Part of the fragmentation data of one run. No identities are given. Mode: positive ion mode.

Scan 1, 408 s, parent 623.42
strong (>30%): 81.0704 93.0703 95.0859 105.0702 107.0859 109.1014 119.0858 121.1014 131.0856 133.1013 145.1012 147.1170 157.1016 159.1171 173.1327 183.1167 185.0958 197.1326 198.1366 199.1493 213.1637 215.1794 239.1431 239.1792 240.1467 240.1822 267.2108 268.2149

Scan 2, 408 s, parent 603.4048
strong (>30%): 81.0705 95.0860 105.0705 107.0860 109.1017 119.0860 121.1016 131.0858 133.1014 145.1013 147.1170 157.1015 159.1171 171.1170 183.1172 197.0961 197.1327 199.1485 211.1482 213.1637 215.1798 239.1071 239.1435 239.1801 267.2110 271.1332 281.1542 313.1805

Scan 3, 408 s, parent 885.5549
strong (>30%): 547.2348
medium (5-30%): 519.2408 548.2382 579.2610 606.2484 607.2556
weak (<5%): 69.0705 71.0861 83.0861 97.1017 447.2180 473.1964 474.2039 475.2117 506.2283 520.2443 533.2173 545.2178 546.2255 561.2506 578.2524 580.2642 589.2455 605.2430 608.2593 797.5353 798.5400 857.5579

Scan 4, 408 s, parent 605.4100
strong (>30%): 81.0704 93.0704 95.0860 105.0703 107.0859 109.1015 119.0858 121.1014 131.0857 133.1013 135.1170 145.1014 147.1170 157.1014 159.1171 161.1327 171.1171 173.1329 183.1172 185.1332 197.1326 198.1360 199.1485 213.1646 215.1797 239.1434 239.1793 240.1470

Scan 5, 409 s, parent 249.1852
strong (>30%): 249.1852
medium (5-30%): 81.0705 95.0861 109.1016 119.0859 125.0601 133.1014 147.1170 165.0912 189.1640 217.1589
weak (<5%): 69.0705 93.0341 93.0704 105.0703 107.0860 121.1013 123.1172 133.0652 134.1046 139.0757 161.0960 161.1327 175.1122 188.1525 190.1674 193.1226 199.1487

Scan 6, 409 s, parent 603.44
strong (>30%): 81.0704 95.0860 105.0703 107.0860 109.1016 119.0858 121.1014 131.0856 133.1013 135.1169 145.1013 147.1168 157.1012 159.1170 161.1326 171.1169 173.1326 183.1166 185.1327 187.1482 197.1329 199.1115 199.1481 215.1790 229.1950 239.1427 241.1951 369.2423

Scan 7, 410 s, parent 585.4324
strong (>30%): 81.0704 93.0702 95.0860 105.0703 107.0859 109.1015 119.0858 121.1014 131.0857 133.1012 135.1169 145.1013 147.1169 157.1014 159.1169 161.1325 171.1168 173.1326 183.1167 185.1325 187.1482 197.1326 199.1483 209.1324 213.1637 241.1950 265.1944 279.2110

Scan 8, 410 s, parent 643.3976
strong (>30%): 341.1725
medium (5-30%): 342.1759 643.3983
weak (<5%): 326.1482

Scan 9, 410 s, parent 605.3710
strong (>30%): 63.9188 69.0706 81.0704 93.0703 95.0860 97.0652 105.0701 107.0858 109.1016 119.0858 121.1013 131.0856 133.1012 135.1169 145.1013 147.1168 157.1016 159.1167 161.1326 171.1171 173.1323 183.1167 185.1327 199.1481 213.1640 215.1794
medium (5-30%): 197.1323 239.1795

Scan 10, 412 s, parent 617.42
strong (>30%): 81.0703 93.0701 95.0858 99.0443 105.0702 107.0858 109.1014 119.0855 121.1013 131.0852 133.1011 135.1165 145.1010 147.1165 157.1008 159.1165 161.1323 163.1111 171.1165 183.1169 185.1324 197.1322 199.1477 239.1785 257.1900 281.1895 295.2057 617.4222

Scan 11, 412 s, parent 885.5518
strong (>30%): 547.2341
medium (5-30%): 519.2398 548.2375 579.2604 606.2469 607.2546
weak (<5%): 69.0705 71.0861 83.0861 97.1014 447.2165 473.1960 474.2034 475.2115 501.2286 506.2297 520.2432 533.2154 534.2195 545.2189 546.2241 561.2502 578.2460 580.2638 589.2451 605.2413 608.2581 797.5383

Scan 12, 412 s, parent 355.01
strong (>30%): 339.9899 355.0133
weak (<5%): 266.9973 308.9004 311.9941 320.0441 322.9862 340.9932

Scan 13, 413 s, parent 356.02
strong (>30%): 339.9898 340.9933 341.9870 356.0166
weak (<5%): 266.9978 268.9955 311.9941 313.9928 320.0440 322.9875 324.9836 338.9826

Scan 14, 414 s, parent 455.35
strong (>30%): 109.1013 189.1635 207.1741 229.1584 233.1532 247.1687
medium (5-30%): 81.0703 93.0700 95.0858 105.0699 107.0856 119.0856 121.1012 123.1167 133.1011 135.1167 147.1167 149.1320 159.1170 161.1322 163.1479 173.1320 187.1482 203.1789 215.1429 230.1615 231.1739 437.3417

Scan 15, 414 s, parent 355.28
strong (>30%): 339.9895
medium (5-30%): 95.0847 340.9929
weak (<5%): 67.0539 69.0695 81.0692 83.0849 97.1003 109.1015 121.0999 123.1157 133.1003 266.9966 308.8993 311.9939 322.9868 341.9862 355.2816

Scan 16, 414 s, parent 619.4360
strong (>30%): 95.0858 99.0442 105.0699 107.0856 109.1012 119.0856 121.1012 131.0851 133.1010 135.1167 145.1009 147.1165 157.1010 159.1168 161.1318 171.1164 173.1321 183.1165 185.1320 187.1477 197.1319 199.1481 241.1942 281.1892 283.2045 297.2205 367.2265 619.4313

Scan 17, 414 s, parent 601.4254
strong (>30%): 81.0703 93.0700 95.0857 99.0442 107.0856 109.1012 119.0855 121.1011 131.0854 133.1010 145.1010 147.1166 157.1007 159.1166 161.1319 171.1165 173.1322 183.1164 185.1322 187.1476 197.1322 199.1478 223.1473 241.1948 281.1895 283.2053 367.2261 601.4269

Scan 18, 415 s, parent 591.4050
strong (>30%): 81.0706 93.0704 95.0861 107.0860 109.1018 119.0862 133.1012 145.1016 147.1172 159.1171 199.1117 241.1225 405.2795
medium (5-30%): 83.0861 121.1017 135.0806 135.1170 157.1014 161.1331 171.1171 173.0965 173.1328 185.0963 185.1333 201.1277 227.1068 227.1797 267.2115

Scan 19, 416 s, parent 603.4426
strong (>30%): 81.0705 93.0704 95.0861 97.0654 105.0703 107.0861 109.1016 119.0859 121.1017 131.0857 133.1016 135.1171 145.1014 147.1172 157.1011 159.1173 161.1327 171.1166 173.1334 183.1175 185.1327 187.1487 197.1326 199.1484 213.1639 215.1797 239.1792 279.2114

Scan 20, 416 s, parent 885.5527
strong (>30%): 547.2351
medium (5-30%): 519.2415 548.2383 579.2610 606.2469 607.2559
weak (<5%): 69.0705 83.0862 97.1017 473.1975 474.2044 475.2115 487.2167 501.2315 506.2329 520.2449 533.2161 534.2244 545.2192 546.2244 561.2491 578.2540 580.2650 589.2469 605.2401 608.2599 797.5346 857.5576

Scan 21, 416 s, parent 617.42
strong (>30%): 95.0861 99.0447 107.0860 109.1017 119.0859 121.1016 131.0859 133.1015 135.1172 145.1014 147.1170 157.1015 159.1170 161.1328 163.1120 171.1172 183.1173 185.1328 187.1485 197.1329 199.1487 213.1637 215.1796 239.1797 253.1950 257.1898 281.1907 295.2055

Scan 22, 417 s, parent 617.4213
strong (>30%): 95.0860 99.0445 107.0859 109.1015 119.0858 121.1015 125.0963 131.0857 133.1013 135.1170 145.1013 147.1169 149.0963 157.1013 159.1169 161.1325 163.1118 171.1168 183.1168 185.1327 187.1482 197.1324 199.1483 215.1794 239.1794 257.1900 281.1899 295.2056

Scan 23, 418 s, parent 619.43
strong (>30%): 81.0705 95.0860 99.0445 107.0860 109.1017 119.0860 121.1016 125.0963 131.0858 133.1016 135.1171 145.1015 147.1171 157.1016 159.1171 161.1329 163.1126 171.1175 173.1329 185.1332 187.1484 197.1326 199.1484 215.1794 257.1907 281.1904 282.1942 619.4343

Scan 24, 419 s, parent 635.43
strong (>30%): 617.4194
medium (5-30%): 81.0703 93.0701 95.0858 105.0703 107.0857 109.1013 119.0855 121.1013 131.0854 133.1010 135.1168 145.1009 147.1167 157.1010 159.1167 161.1324 171.1165 173.1324 183.1169 185.1326 197.1325 199.1481 239.1789 241.1952 257.1899 599.4094 618.4224

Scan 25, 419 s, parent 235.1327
strong (>30%): 123.0441 149.0596 161.0595 175.0751 235.1322
medium (5-30%): 55.0549 57.0705 69.0704 121.1011 124.0474 137.0596 147.0437 151.0388 162.0631 163.0752 165.0544 217.1217
weak (<5%): 81.0703 93.0702 95.0857 107.0856 119.0491 121.0648 133.0652 150.0630 164.0466 176.0781 179.0699

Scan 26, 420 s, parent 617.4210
strong (>30%): 95.0858 105.0702 107.0858 109.1013 119.0856 121.1013 131.0857 133.1012 145.1012 147.1167 157.1013 159.1167 171.1167 173.1323 183.1164 185.1326 187.1480 197.1321 199.1486 213.1638 239.1795 241.1956 255.1738 257.1901 281.1896 283.1693 285.1854 617.4219

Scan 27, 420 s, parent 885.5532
strong (>30%): 547.2341
medium (5-30%): 519.2397 548.2375 579.2604 606.2470 607.2546
weak (<5%): 63.9174 69.0705 71.0861 83.0860 97.1015 447.2169 473.1950 474.2033 475.2122 487.2128 501.2316 506.2284 520.2435 533.2156 545.2202 546.2230 561.2497 580.2643 589.2421 608.2574 797.5345 857.5541

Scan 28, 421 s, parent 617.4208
strong (>30%): 81.0706 95.0862 105.0704 107.0861 109.1018 119.0860 121.1016 131.0859 133.1015 145.1015 147.1171 157.1015 159.1172 171.1170 173.1332 183.1173 185.1331 187.1488 197.1330 199.1485 201.1642 239.1799 255.1747 265.1956 281.1902 285.1856 286.1918 617.4209

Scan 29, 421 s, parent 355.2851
strong (>30%): 67.0550 69.0707 81.0706 83.0862 95.0862 107.0861 109.1017 121.1017 123.1172 133.1015 135.1172 161.1327 245.2268 355.2835
medium (5-30%): 55.0551 57.0707 79.0549 93.0705 97.0654 97.1018 119.0859 137.1327 147.1172 149.1329 151.1482 163.1484 175.1482 263.2376

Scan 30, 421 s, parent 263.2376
strong (>30%): 67.0550 81.0706 95.0862 109.1017
medium (5-30%): 55.0551 57.0708 69.0707 71.0863 79.0550 83.0862 91.0549 93.0705 97.1018 105.0704 107.0861 119.0861 121.1016 123.1173 133.1016 135.1172 147.1172 149.1329 151.1485 161.1329 163.1486 175.1487 245.2269 263.2375

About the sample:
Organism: Euphorbiaceae
Acquired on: Q-Exactive Plus
Study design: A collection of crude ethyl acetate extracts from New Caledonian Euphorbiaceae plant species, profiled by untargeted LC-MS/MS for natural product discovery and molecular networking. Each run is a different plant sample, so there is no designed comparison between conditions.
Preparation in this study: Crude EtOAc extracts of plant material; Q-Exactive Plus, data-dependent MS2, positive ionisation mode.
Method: Q-Exactive Plus, ddMS2, positive mode
Setting: New Caledonia
Material: plant crude extract
Extract: ethyl acetate
Data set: New Caledonian Euphorbiaceae part1
Repository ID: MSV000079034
